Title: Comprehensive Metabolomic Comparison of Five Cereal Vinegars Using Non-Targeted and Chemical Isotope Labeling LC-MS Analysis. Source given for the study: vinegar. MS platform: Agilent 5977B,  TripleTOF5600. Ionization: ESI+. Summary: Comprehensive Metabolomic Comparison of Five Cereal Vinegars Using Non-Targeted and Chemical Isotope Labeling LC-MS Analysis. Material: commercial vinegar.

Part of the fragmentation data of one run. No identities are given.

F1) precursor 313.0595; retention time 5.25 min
82.983,14
86.094,22
86.975,13
98.974,22
131.001,67
138.048,25
143.079,12
145.001,42
149.020,35
175.001,65
175.021,24
203.003,14
231.144,29
235.091,17
259.141,35
267.051,100
285.085,12
295.121,17

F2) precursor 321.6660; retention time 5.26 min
70.065,8
70.072,8
77.037,9
91.057,12
103.053,22
110.072,39
120.080,100
156.076,46
162.108,13
163.090,7
215.139,10
233.161,16
235.110,18
235.122,24
245.116,7
253.123,16
253.135,28
254.138,7

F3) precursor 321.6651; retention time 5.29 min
70.067,32
77.044,14
84.046,11
103.056,21
110.074,47
111.061,8
120.080,100
121.085,22
136.074,9
156.077,53
162.102,10
181.095,16
209.047,22
219.126,18
233.164,14
235.119,32
253.119,14
253.137,30

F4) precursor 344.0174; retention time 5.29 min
70.068,25
86.098,9
116.066,23
152.068,32
153.051,18
164.070,42
166.090,29
181.052,28
183.114,22
194.076,14
234.154,42
250.140,15
262.094,21
280.141,16
280.157,35
296.155,64
326.166,100
327.069,35

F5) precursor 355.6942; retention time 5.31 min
70.067,100
83.060,29
93.043,26
95.060,26
109.071,22
110.069,67
166.098,58
173.092,98
173.103,31
181.127,64
193.104,22
195.091,56
217.080,24
231.151,24
239.107,21
239.118,58
262.158,17
297.054,18

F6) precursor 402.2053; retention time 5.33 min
70.068,2
74.058,2
84.044,9
86.095,35
87.102,14
156.993,6
198.123,10
221.070,7
224.092,25
225.105,16
230.080,7
273.154,8
289.121,33
338.186,100
366.165,18
366.188,14
384.181,9
402.210,10

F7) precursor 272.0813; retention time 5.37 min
91.056,16
130.063,31
140.033,19
140.041,24
152.029,17
168.071,20
181.074,65
198.058,30
198.075,24
208.063,38
210.077,25
212.097,38
226.107,24
236.060,26
244.116,32
254.068,100
254.127,27
257.099,16

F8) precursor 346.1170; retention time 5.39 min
86.099,14
133.985,10
136.006,6
140.038,30
154.018,17
156.104,10
158.101,10
165.017,28
166.090,8
167.071,8
168.079,8
180.093,7
201.122,46
208.061,12
229.114,8
236.063,18
254.068,100
346.120,20

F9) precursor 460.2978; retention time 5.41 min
72.084,5
86.098,38
147.073,9
154.012,9
158.097,18
159.104,4
173.129,5
185.122,4
199.185,7
201.122,2
231.114,10
232.123,6
236.053,8
245.185,100
254.064,41
254.080,7
260.164,7
460.299,4

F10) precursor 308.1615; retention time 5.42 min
70.068,5
80.051,9
106.051,19
107.061,44
133.079,7
149.070,100
163.084,6
176.084,26
177.064,65
178.071,23
194.087,9
229.117,5
244.148,33
262.132,14
262.165,7
262.192,7
290.150,72
308.160,12

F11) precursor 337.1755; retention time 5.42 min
91.052,3
105.073,2
115.047,2
131.002,3
133.064,5
143.052,16
146.045,2
149.044,3
149.072,2
160.074,7
160.090,2
161.059,43
163.063,8
176.072,16
178.084,100
319.185,5
337.180,17

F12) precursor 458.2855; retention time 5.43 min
70.065,5
86.095,32
143.076,7
155.076,3
158.093,60
169.138,4
187.067,8
188.072,29
214.084,37
215.095,37
231.117,60
243.169,100
272.119,9
382.135,16
382.148,8
396.194,17
440.175,18
440.212,12

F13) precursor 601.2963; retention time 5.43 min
130.061,7
154.066,5
158.096,45
167.078,4
168.083,14
185.103,3
188.071,19
188.117,2
212.100,8
214.086,25
215.089,2
231.113,100
240.100,17
354.162,3
371.109,2
371.195,14
371.211,6
371.249,3

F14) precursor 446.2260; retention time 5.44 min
130.064,11
143.073,10
144.082,4
146.060,7
154.066,8
157.087,2
158.059,2
158.096,76
167.077,3
168.080,21
170.100,2
185.105,3
188.070,22
196.075,3
198.114,2
211.106,2
214.085,44
231.112,100

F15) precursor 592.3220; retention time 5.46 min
147.082,28
158.096,66
214.078,43
231.114,100
232.122,22
260.158,32
269.068,20
270.057,28
334.131,18
344.114,50
345.140,18
361.097,37
361.205,19
362.093,40
390.218,19
500.171,30
538.274,45
592.327,39

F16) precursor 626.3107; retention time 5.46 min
70.063,8
156.080,17
157.126,23
158.093,21
158.107,17
188.072,7
209.090,19
216.098,59
231.110,69
232.103,10
234.108,15
242.158,39
365.213,29
365.235,68
393.216,70
410.235,7
521.271,100
626.307,59

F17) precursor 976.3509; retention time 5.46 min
158.092,6
231.108,4
232.106,4
358.043,7
359.052,13
386.080,4
387.076,4
401.081,4
442.116,5
471.154,12
472.142,6
515.134,53
516.144,76
745.191,10
745.228,15
745.266,13
746.243,100
746.298,4

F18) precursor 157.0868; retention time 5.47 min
51.029,13
70.945,5
77.038,31
80.945,11
115.059,6
127.055,20
128.052,100
128.064,40
129.067,24
130.054,34
130.068,37
142.056,21
143.073,53
154.065,37

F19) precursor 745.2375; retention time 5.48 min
130.067,5
158.097,24
188.074,4
214.088,6
231.116,11
285.031,5
357.030,6
358.051,26
386.065,7
386.082,11
423.099,3
442.116,5
442.141,8
513.116,4
515.133,100
515.193,5
515.266,6
745.244,18

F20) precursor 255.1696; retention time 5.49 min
56.053,14
70.067,100
74.019,5
77.044,5
86.097,9
102.053,16
112.110,25
121.079,5
128.048,11
130.067,11
130.074,8
142.069,5
143.076,12
144.082,3
156.078,5
158.116,90
167.075,9
168.082,7

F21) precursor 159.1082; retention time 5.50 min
55.937,7
72.937,13
77.038,6
89.037,8
90.041,10
91.049,5
92.057,5
115.055,12
116.056,35
117.059,8
118.057,11
128.048,6
129.053,8
131.070,13
141.054,8
143.069,28
144.075,100
157.084,6

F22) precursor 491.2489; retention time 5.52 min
130.062,5
143.072,8
146.058,7
148.093,5
154.063,5
157.092,6
158.095,58
168.075,12
187.119,4
188.072,21
196.075,2
214.086,28
229.160,3
231.035,4
231.110,100
243.173,3
261.123,4
261.187,8

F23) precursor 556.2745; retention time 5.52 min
116.070,3
130.067,6
143.073,3
146.059,3
154.067,2
157.088,3
158.097,46
168.078,8
183.112,3
185.112,3
188.071,16
214.087,26
231.113,100
326.172,4

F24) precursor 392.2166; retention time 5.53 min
69.072,9
70.068,66
86.098,20
91.053,11
136.069,12
149.025,40
150.026,11
158.096,15
168.082,7
183.150,100
186.076,7
188.073,22
211.145,44
215.089,20
232.110,16
232.128,14
249.159,10
295.177,21

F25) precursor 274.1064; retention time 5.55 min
77.040,49
79.058,58
103.050,20
103.057,26
107.047,73
108.040,59
126.057,38
131.047,55
154.068,28
167.074,22
170.099,52
182.094,30
192.063,31
193.087,31
201.043,100
210.076,53
210.090,41
256.094,54

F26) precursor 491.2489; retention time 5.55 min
130.065,5
132.105,4
143.067,2
143.075,3
144.081,2
146.060,5
146.091,2
154.068,3
156.084,2
158.095,50
167.074,3
168.081,12
188.070,16
214.085,36
231.114,100
263.133,3

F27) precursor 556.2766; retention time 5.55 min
116.069,2
130.067,4
132.083,2
143.076,2
144.079,4
154.065,3
156.082,3
158.096,44
168.081,14
170.094,3
188.068,16
214.085,25
231.113,100
244.137,3
326.162,4
556.283,5

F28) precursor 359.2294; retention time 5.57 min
69.077,23
70.070,17
71.068,16
72.088,8
86.099,100
129.067,5
143.079,17
143.104,17
158.099,17
171.113,12
223.077,21
242.147,43
244.097,14
249.091,22
313.041,25
359.226,35

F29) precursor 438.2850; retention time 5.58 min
70.066,3
86.098,47
110.070,4
149.026,3
151.026,3
159.079,5
160.133,100
166.063,17
201.048,16
279.094,19
279.141,9
323.142,2
420.177,16

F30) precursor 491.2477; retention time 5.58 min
86.096,4
130.064,4
143.071,8
146.059,4
154.068,4
158.095,60
168.080,16
188.071,23
196.075,6
214.086,34
231.111,100
263.140,4
361.104,4
407.231,5
473.136,3

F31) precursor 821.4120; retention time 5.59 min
181.091,5
209.095,10
242.152,11
257.116,7
294.185,6
355.176,6
422.243,5
450.231,33
467.259,5
578.253,8
578.288,25
578.313,15
578.340,5
591.346,11
706.350,100
706.382,6
804.369,16
804.403,6

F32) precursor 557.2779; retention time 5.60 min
116.068,7
130.063,8
143.074,14
144.084,5
146.060,4
147.068,4
154.068,11
158.097,67
159.098,23
168.073,6
168.085,4
188.072,21
189.076,9
214.093,17
215.088,18
215.101,3
231.111,100
232.120,87

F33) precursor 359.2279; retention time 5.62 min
70.064,13
75.058,7
84.966,22
86.099,100
91.056,23
98.063,8
118.083,26
143.116,43
172.075,16
184.114,22
223.069,24
223.088,24
228.123,12
231.172,6
239.053,19
242.145,44
267.111,13
285.076,27

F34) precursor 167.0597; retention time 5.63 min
56.966,31
71.954,23
79.041,13
81.047,21
84.963,100
86.015,5
88.024,17
89.042,22
98.976,6
113.035,19
114.035,44
115.046,25
125.042,26
139.058,7
140.047,56
140.058,42
149.049,32
167.057,92

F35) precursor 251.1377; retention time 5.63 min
56.967,8
68.051,9
69.035,29
70.067,53
80.055,10
83.049,13
84.082,19
98.057,33
98.064,17
108.077,20
126.091,100
136.073,46
154.081,10
163.072,14
195.108,35
205.066,12
223.137,8
223.147,31

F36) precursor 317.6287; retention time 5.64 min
70.067,39
72.080,16
86.092,13
99.038,14
103.058,14
117.048,15
146.052,17
151.019,17
152.000,17
175.016,18
235.084,14
236.090,21
250.046,48
265.099,23
272.152,15
295.127,100
300.126,8
300.171,16

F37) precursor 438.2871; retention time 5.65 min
69.072,5
70.068,7
86.096,59
110.074,29
156.073,22
160.131,100
166.060,43
279.089,22
323.126,5
351.171,5
420.225,6

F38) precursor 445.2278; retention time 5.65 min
72.083,15
73.044,15
86.097,18
130.052,82
147.077,100
150.051,16
168.063,17
168.981,23
217.158,58
235.132,53
253.160,76
260.162,63
263.142,42
281.070,22
341.011,80
348.173,8
348.192,8
445.234,46

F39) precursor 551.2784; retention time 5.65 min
70.069,7
84.043,29
160.134,10
169.132,93
197.128,22
239.096,25
263.135,39
282.086,13
321.075,14
337.150,29
370.124,31
408.230,32
436.206,100

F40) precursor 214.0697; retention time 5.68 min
113.040,2
113.963,2
114.040,7
115.054,4
128.058,4
140.048,22
141.052,79
154.066,7
159.017,2
166.069,4
167.069,51
168.064,100
186.075,3
196.058,17

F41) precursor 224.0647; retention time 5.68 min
73.055,3
84.960,2
96.938,2
117.054,4
118.997,3
120.003,14
132.081,3
148.039,6
160.960,5
163.968,7
165.984,18
178.070,3
190.023,3
190.999,10
192.001,96
207.029,12
208.032,100
210.010,5

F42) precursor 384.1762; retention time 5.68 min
70.068,97
84.042,13
130.051,37
141.990,13
162.060,28
176.086,41
176.099,24
178.074,15
181.099,100
208.059,26
209.092,40
227.105,8
252.114,46
271.087,36
273.149,24
338.128,13
366.137,21
366.163,14

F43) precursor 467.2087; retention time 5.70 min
197.131,6
207.102,6
209.062,8
219.976,4
264.077,7
269.092,5
271.074,19
283.105,9
319.119,10
331.108,8
339.164,5
383.091,3
405.184,6
422.182,14
423.186,12
437.202,3
449.181,9
467.214,100

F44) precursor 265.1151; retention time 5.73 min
86.102,32
87.047,24
93.034,17
107.050,18
120.086,100
121.084,29
122.025,29
131.007,10
131.050,30
151.037,21
152.033,43
167.069,11
169.009,45
177.059,35
187.071,24
193.080,12
203.072,12
205.087,50

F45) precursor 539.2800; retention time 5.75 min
86.095,9
130.045,8
139.980,9
147.080,16
155.970,7
157.134,24
181.098,8
251.052,15
297.053,77
297.143,23
331.185,7
365.214,46
372.188,12
393.211,41
503.157,100
521.144,12
521.262,14
539.281,14

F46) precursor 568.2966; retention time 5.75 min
70.066,12
84.048,2
116.071,90
138.092,3
183.113,47
197.131,3
211.103,7
243.124,7
297.156,3
325.147,5
326.118,7
326.170,100
522.161,5
550.273,5
568.295,5

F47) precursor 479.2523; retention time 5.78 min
70.069,16
74.023,5
86.098,24
110.073,19
120.086,20
130.048,10
156.074,27
162.093,5
166.052,54
173.090,10
173.121,23
173.132,7
201.122,41
207.117,21
243.136,6
245.114,100
279.134,94
314.204,6

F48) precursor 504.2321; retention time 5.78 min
132.098,17
191.082,10
197.125,69
205.059,22
243.121,12
243.130,47
245.146,18
253.087,30
262.066,24
263.066,18
279.133,32
281.061,13
282.058,13
325.146,75
342.102,28
487.177,100
487.199,92
504.228,17

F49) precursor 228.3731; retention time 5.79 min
84.044,3
115.053,27
129.067,4
131.004,3
140.051,5
142.060,4
146.064,3
154.063,11
155.073,5
166.064,4
167.064,8
168.070,13
181.079,5
182.080,12
182.121,4
183.092,100
210.082,9
210.101,7

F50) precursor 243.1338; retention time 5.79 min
56.052,14
69.072,13
84.046,100
86.098,61
129.066,18
132.102,16
169.132,4
197.127,31
243.134,2

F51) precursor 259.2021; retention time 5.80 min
72.084,25
79.053,16
98.983,14
131.002,63
154.066,17
169.001,18
171.056,18
171.100,42
177.110,12
182.086,25
184.073,19
200.105,52
211.099,13
223.172,14
223.186,14
224.172,14
241.104,21
242.176,100

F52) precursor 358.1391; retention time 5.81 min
128.063,14
129.071,29
144.081,6
146.061,6
154.064,5
156.079,100
166.065,8
168.080,23
181.080,10
182.081,6
183.091,29
229.094,28
244.093,5
285.121,30
295.112,11
340.143,9
341.108,8
350.083,5

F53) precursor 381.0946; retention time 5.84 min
145.028,36
145.075,34
172.090,48
177.056,100
184.986,23
225.010,45
231.021,30
233.007,26
238.124,53
265.112,42
282.138,43
307.033,20
335.055,42
335.137,29
335.161,55
347.054,40
363.154,24
381.096,30

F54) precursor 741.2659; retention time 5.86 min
145.032,8
146.031,11
177.053,100
178.050,4
178.060,33
291.079,11
309.095,62
310.080,12
310.102,59
442.133,34
442.161,3
479.093,14
574.182,7

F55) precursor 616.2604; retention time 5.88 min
70.067,15
136.075,13
148.062,3
181.098,8
227.106,4
233.119,3
245.111,100
261.122,4
344.162,4
372.169,2
388.152,2
408.174,62
408.206,2
469.218,4
598.261,6
616.265,48

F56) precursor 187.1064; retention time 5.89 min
55.937,70
56.945,73
56.965,41
72.085,5
72.941,100
86.098,17
97.969,45
99.033,24
100.934,82
128.043,20
128.957,27
141.074,7
143.069,14
145.928,15

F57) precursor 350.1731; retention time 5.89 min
70.030,9
70.071,27
84.047,20
110.070,48
116.069,29
117.056,66
120.080,61
132.080,95
156.076,100
162.097,20
178.082,93
178.094,32
197.126,15
207.112,65
208.107,23
253.133,68
291.171,18
332.145,19

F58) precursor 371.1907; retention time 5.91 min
73.048,30
86.095,7
101.062,7
133.014,5
147.070,7
178.966,7
190.995,6
205.019,5
206.996,5
222.933,13
225.129,5
248.993,14
250.966,57
265.016,9
265.031,6
266.997,100
281.047,21
355.072,43

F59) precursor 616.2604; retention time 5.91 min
70.066,11
136.074,22
147.041,3
181.098,5
209.090,3
227.092,5
227.101,3
227.118,4
233.134,5
244.130,6
245.111,100
261.118,6
354.182,2
408.151,3
408.174,45
469.219,4
598.226,7

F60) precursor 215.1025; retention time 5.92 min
55.934,11
56.967,15
84.048,4
121.988,16
169.048,100
187.124,13
197.109,27

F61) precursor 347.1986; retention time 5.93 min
70.068,32
72.083,52
73.083,23
98.030,15
99.099,34
110.975,16
128.083,26
137.061,27
142.084,23
142.101,18
170.069,15
187.109,68
188.107,100
227.107,17
272.113,19
301.082,87
301.103,30
329.169,28

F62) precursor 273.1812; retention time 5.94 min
98.059,18
140.052,30
154.065,63
168.069,23
179.058,23
181.073,100
182.085,66
183.093,20
193.080,20
195.083,24
195.095,17
207.101,17
209.107,26
210.118,49
227.076,65
237.103,59
255.075,29
255.110,35

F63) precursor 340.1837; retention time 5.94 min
132.081,6
156.084,4
168.076,9
227.102,25
241.120,24
294.194,3
340.184,100

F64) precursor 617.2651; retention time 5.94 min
70.067,27
136.072,25
136.082,13
159.111,30
187.103,21
205.110,14
209.090,10
245.119,100
246.120,54
318.200,33
355.080,10
373.158,14
408.166,16
409.177,72
441.214,15
571.180,17
599.243,13
617.260,46

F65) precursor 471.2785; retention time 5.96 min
70.068,24
86.104,4
116.070,6
136.072,5
157.096,4
200.193,2
211.017,8
223.065,7
227.105,13
244.103,16
245.115,100
294.018,8
368.171,3

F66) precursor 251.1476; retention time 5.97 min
56.970,15
57.036,41
69.035,100
71.956,31
73.033,21
81.038,18
83.052,45
85.027,23
86.093,32
87.046,28
98.983,20
99.040,25
111.048,29
126.088,17
129.054,64
139.023,17
147.071,30
153.022,18

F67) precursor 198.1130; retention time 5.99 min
53.942,3
56.967,15
77.040,10
79.052,10
114.044,4
124.076,100
136.071,9
152.073,5
169.131,15

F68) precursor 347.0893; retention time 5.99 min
72.088,6
84.044,4
86.094,5
120.079,16
129.061,3
132.101,5
137.059,5
150.988,8
158.062,4
159.063,9
197.016,4
199.078,4
215.038,4
219.143,4
257.026,3
301.088,100
315.049,5
319.103,5

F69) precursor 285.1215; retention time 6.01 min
70.066,36
84.080,10
126.054,60
151.060,26
194.086,15
239.136,100
249.085,34
267.163,35

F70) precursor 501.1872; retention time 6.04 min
121.991,4
151.018,14
167.009,4
181.025,2
195.002,3
195.013,3
234.056,11
250.032,3
250.039,2
278.045,43
298.108,3
326.089,5
326.110,6
340.192,6
392.103,3
409.136,100
501.189,9

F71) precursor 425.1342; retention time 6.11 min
70.070,5
154.987,3
213.122,12
235.092,3
244.099,3
264.125,5
266.031,3
289.099,4
341.148,8
349.135,3
365.116,3
367.094,5
377.093,3
377.116,4
389.172,13
395.121,7
407.138,3
425.129,100

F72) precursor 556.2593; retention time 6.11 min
70.069,13
84.045,7
86.100,15
130.052,16
147.077,6
148.063,18
173.130,27
209.088,24
217.078,13
217.087,8
235.093,65
334.098,10
348.165,69
391.192,32
409.207,50
538.215,25
538.264,29
556.259,100

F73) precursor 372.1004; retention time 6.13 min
70.066,12
73.048,28
84.046,34
129.067,26
130.069,12
132.098,15
133.016,12
133.103,20
198.135,20
241.097,14
249.995,19
250.956,14
251.972,21
266.023,18
267.003,31
268.001,100
282.044,23
356.069,61

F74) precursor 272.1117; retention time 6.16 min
54.988,8
55.056,16
56.054,23
56.969,11
70.063,19
84.046,6
97.029,31
114.046,4
114.058,26
115.033,11
126.088,27
154.086,61
156.083,26
163.108,18
170.113,100
180.097,26
183.060,19
